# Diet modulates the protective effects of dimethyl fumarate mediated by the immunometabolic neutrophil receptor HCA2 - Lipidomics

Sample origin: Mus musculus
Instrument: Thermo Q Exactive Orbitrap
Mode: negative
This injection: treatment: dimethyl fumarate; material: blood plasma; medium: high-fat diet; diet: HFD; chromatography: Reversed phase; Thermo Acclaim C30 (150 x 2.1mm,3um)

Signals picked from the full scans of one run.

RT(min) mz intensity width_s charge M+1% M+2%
16.55 826.598 3.5e5 13 1 43 14
16.55 894.586 1.8e5 13 1 50 -
16.55 962.573 1.4e5 13 1 55 -
16.55 781.511 1.3e5 10 - - -
16.55 940.673 1.2e5 11 - - -
16.55 1030.561 1.1e5 10 1 50 -
16.55 900.670 8.8e4 14 - - -
16.55 1098.549 8.6e4 10 1 61 -
16.55 1166.539 7.4e4 10 1 45 -
16.55 510.883 6.9e4 43 - - -
16.55 864.656 4.2e4 8 - - -
16.58 848.700 1.3e5 14 - - -
16.58 670.904 1.2e5 34 - - -
16.58 964.664 1.1e5 18 1 52 -
16.58 1032.654 5.6e4 11 - - -
16.58 916.685 4.3e4 11 - - -
16.58 850.822 3.7e4 26 - - -
16.66 896.678 5.2e5 18 1 55 -
16.66 688.602 1.9e5 18 - - -
16.66 782.505 1.8e5 12 - - -
16.66 780.590 1.2e5 18 - - -
16.69 914.782 4.5e5 11 1 62 -
16.69 710.631 4.4e5 11 - - -
16.69 765.522 3.6e5 10 - - -
16.69 782.607 2.8e5 12 1 45 -
16.69 876.613 2.1e5 14 1 65 -
16.69 734.592 1.7e5 10 - - -
16.69 680.619 1.6e5 11 - - -
16.69 862.657 1.6e5 24 1 69 -
16.69 784.500 1.5e5 10 - - -
16.69 1057.634 1.4e5 13 - - -
16.69 748.540 1.4e5 10 - - -
16.69 1213.766 1.3e5 19 1 82 -
16.69 1141.596 1.2e5 11 - - -
16.69 914.688 1.2e5 16 - - -
16.69 1473.585 1.0e5 25 - - -
16.69 946.807 7.8e4 10 - - -
16.69 1353.597 7.5e4 24 - - -
16.69 1158.688 7.5e4 14 - - -
16.69 686.426 6.7e4 30 - - -
16.69 1365.977 4.6e4 31 - - -
16.74 2014.316 7.8e5 13 1 96 67
16.74 849.664 7.7e5 25 1 56 49
16.74 941.696 7.1e5 13 1 49 15
16.74 917.650 5.9e5 17 1 61 45
16.74 2082.301 5.4e5 13 1 124 73
16.74 1077.671 5.0e5 17 1 55 15
16.74 876.681 4.5e5 17 1 54 -
16.74 1009.682 4.5e5 17 1 64 16
16.74 2150.288 3.8e5 13 1 107 76
16.74 1145.658 3.5e5 19 1 70 16
16.74 2762.001 2.9e5 11 1 88 52
16.74 2218.278 2.9e5 13 1 94 75
16.74 1012.656 2.7e5 17 1 60 -
16.74 903.719 2.6e5 13 1 49 -
16.74 1080.642 2.5e5 19 1 63 -
16.74 745.613 2.4e5 9 - - -
16.74 2829.992 2.4e5 13 1 97 -
16.74 2559.051 2.2e5 11 - - -
16.74 1349.620 2.1e5 23 1 69 -
16.74 1148.627 2.1e5 19 1 56 -
16.74 293.176 1.9e5 21 - - -
16.74 1868.316 1.8e5 13 1 132 70
16.74 2693.007 1.7e5 11 1 232 -
16.74 2625.027 1.6e5 9 1 186 -
16.74 989.649 1.6e5 13 1 48 -
16.74 2028.332 1.5e5 13 1 116 76
16.74 2896.983 1.5e5 11 1 110 -
16.74 2557.052 1.5e5 9 - - -
16.74 1073.607 1.4e5 13 - - -
16.74 1960.344 1.4e5 14 1 135 65
16.74 1800.323 1.4e5 13 1 144 102
16.74 1892.361 1.3e5 13 1 100 -
16.74 2096.324 1.3e5 13 1 155 -
16.74 1039.692 1.3e5 13 1 75 -
16.74 1125.626 1.3e5 14 - - -
16.74 867.659 1.2e5 13 - - -
16.74 1824.365 1.2e5 13 - - -
16.74 2100.295 1.2e5 13 - - -
16.74 971.706 1.1e5 17 - - -
16.74 1895.339 1.1e5 11 1 120 -
16.74 1107.683 1.1e5 17 - - -
16.74 1193.610 1.1e5 14 1 57 -
16.74 800.615 1.0e5 14 - - -
16.74 1827.353 1.0e5 11 - - -
16.74 1209.583 9.8e4 17 - - -
16.74 2033.312 9.2e4 15 - - -
16.74 1004.619 8.6e4 14 - - -
16.74 1107.870 8.1e4 20 1 88 -
16.74 1261.595 6.9e4 17 - - -
16.74 1011.830 5.9e4 11 - - -
16.74 1465.557 5.4e4 25 - - -
16.78 1335.603 7.7e5 23 1 66 25
16.78 1403.591 5.2e5 25 1 63 27
16.78 985.638 4.9e5 17 1 61 44
16.78 1053.626 4.1e5 19 1 68 46
16.78 1121.612 3.9e5 19 1 50 34
16.78 1281.632 3.1e5 21 1 62 -
16.78 1213.646 3.0e5 21 1 91 -
16.78 1189.600 3.0e5 19 1 55 53
16.78 944.670 2.6e5 17 1 57 -
16.78 1257.587 2.4e5 23 1 50 43
16.78 1216.616 2.0e5 19 1 57 -
16.78 888.671 2.0e5 27 1 49 -
16.78 2286.262 1.7e5 14 1 106 56
16.78 708.652 1.7e5 13 - - -
16.78 1284.601 1.5e5 19 1 73 -
16.78 1936.297 1.4e5 14 1 129 -
16.78 2004.287 1.4e5 13 1 100 74
16.78 2164.297 1.1e5 14 1 128 99
16.78 1175.669 9.9e4 17 - - -
16.78 2140.256 9.8e4 18 1 162 95
16.78 754.655 9.8e4 17 - - -
16.78 2232.283 9.1e4 14 1 110 -
16.78 2072.267 9.0e4 16 1 167 -
16.78 1597.524 8.1e4 26 - - -
16.78 1311.641 7.9e4 17 - - -
16.78 1621.569 7.5e4 30 1 73 -
16.78 1329.584 7.3e4 19 - - -
16.78 1462.552 7.3e4 26 1 104 -
16.78 1243.652 7.0e4 20 - - -
16.78 1079.628 7.0e4 16 - - -
16.78 2235.272 6.5e4 17 - - -
16.84 682.636 4.7e5 12 1 47 -
16.84 1471.579 3.9e5 25 1 59 -
16.84 1189.766 3.2e5 18 1 78 29
16.84 771.640 2.2e5 9 1 49 -
16.84 728.642 1.8e5 11 1 57 -
16.84 778.578 1.8e5 9 1 42 -
16.84 1417.608 1.8e5 25 1 69 -
16.84 1325.573 1.6e5 25 1 67 63
16.84 1485.594 1.4e5 26 1 82 -
16.84 1393.563 1.4e5 26 1 63 59
16.84 996.744 1.3e5 11 - - -
16.84 1553.585 1.1e5 26 1 77 -
16.84 2355.243 1.1e5 13 - - -
16.84 1420.579 1.0e5 25 1 66 -
16.84 1352.592 1.0e5 25 - - -
16.84 1675.547 9.3e4 29 1 61 -
16.84 2209.252 8.3e4 14 - - -
16.84 1271.602 6.1e4 24 - - -
16.84 948.707 5.3e4 15 - - -
16.87 1539.567 2.2e5 26 1 73 33
16.87 1807.353 2.1e5 7 1 108 67
16.87 1943.324 1.8e5 13 1 83 53
16.87 1211.748 1.1e5 19 1 47 -
16.87 1008.740 1.1e5 23 - - -
16.87 1529.537 7.7e4 26 - - -
16.87 2278.244 6.5e4 14 - - -
16.87 1475.568 6.2e4 7 - - -
16.87 1007.734 5.0e4 9 - - -
16.90 992.666 6.9e5 11 1 67 21
16.90 900.717 6.7e5 9 1 58 22
16.90 784.624 6.1e5 11 1 43 13
16.90 1104.868 3.6e5 9 1 77 -
16.90 870.704 3.3e5 9 1 57 -
16.90 1671.380 2.8e5 7 1 104 66
16.90 1739.367 2.4e5 7 1 114 56
16.90 1875.340 2.2e5 7 1 90 68
16.90 1060.651 2.2e5 11 1 60 -
16.90 938.629 2.1e5 7 1 76 -
16.90 972.590 1.5e5 9 1 45 97
16.90 1607.555 1.4e5 26 1 88 37
16.90 2011.313 1.1e5 13 1 117 69
16.90 2079.301 9.5e4 9 1 90 -
16.90 1196.629 8.6e4 9 1 65 -
16.90 832.622 8.0e4 9 - - -
16.90 941.627 7.6e4 13 - - -
16.90 934.721 7.5e4 9 - - -
16.90 976.585 7.3e4 7 - - -
16.90 1737.366 7.2e4 7 - - -
16.90 1488.566 6.9e4 25 - - -
16.90 2149.287 6.6e4 7 - - -
16.90 1689.561 6.0e4 13 - - -
16.90 1034.756 5.5e4 11 - - -
16.90 1264.615 5.3e4 11 - - -
16.90 512.800 4.8e4 11 - - -
16.90 857.763 4.6e4 7 - - -
16.90 968.704 4.3e4 11 - - -
16.94 1171.783 1.9e5 9 1 64 -
16.94 852.612 1.2e5 9 1 50 -
16.94 1128.641 1.1e5 11 1 66 -
16.94 856.604 1.1e5 11 1 50 -
16.94 1461.548 1.1e5 26 - - -
16.94 1669.385 6.7e4 7 - - -
16.94 982.634 6.1e4 9 - - -
16.94 734.499 5.5e4 41 - - -
16.94 971.670 4.6e4 11 - - -
16.94 1278.631 3.9e4 14 - - -
16.96 646.616 5.8e5 11 1 51 -
16.96 984.744 1.1e5 18 1 71 -
16.96 1058.757 6.7e4 14 1 75 -
16.96 760.609 4.9e4 5 - - -
16.99 694.638 5.6e5 11 1 45 10
16.99 648.632 3.8e5 11 1 45 10
16.99 682.593 2.3e5 11 - - -
16.99 709.612 2.1e5 9 1 55 -
16.99 1006.678 1.4e5 19 1 71 -
16.99 684.611 1.2e5 9 - - -
16.99 1074.666 8.8e4 14 1 61 -
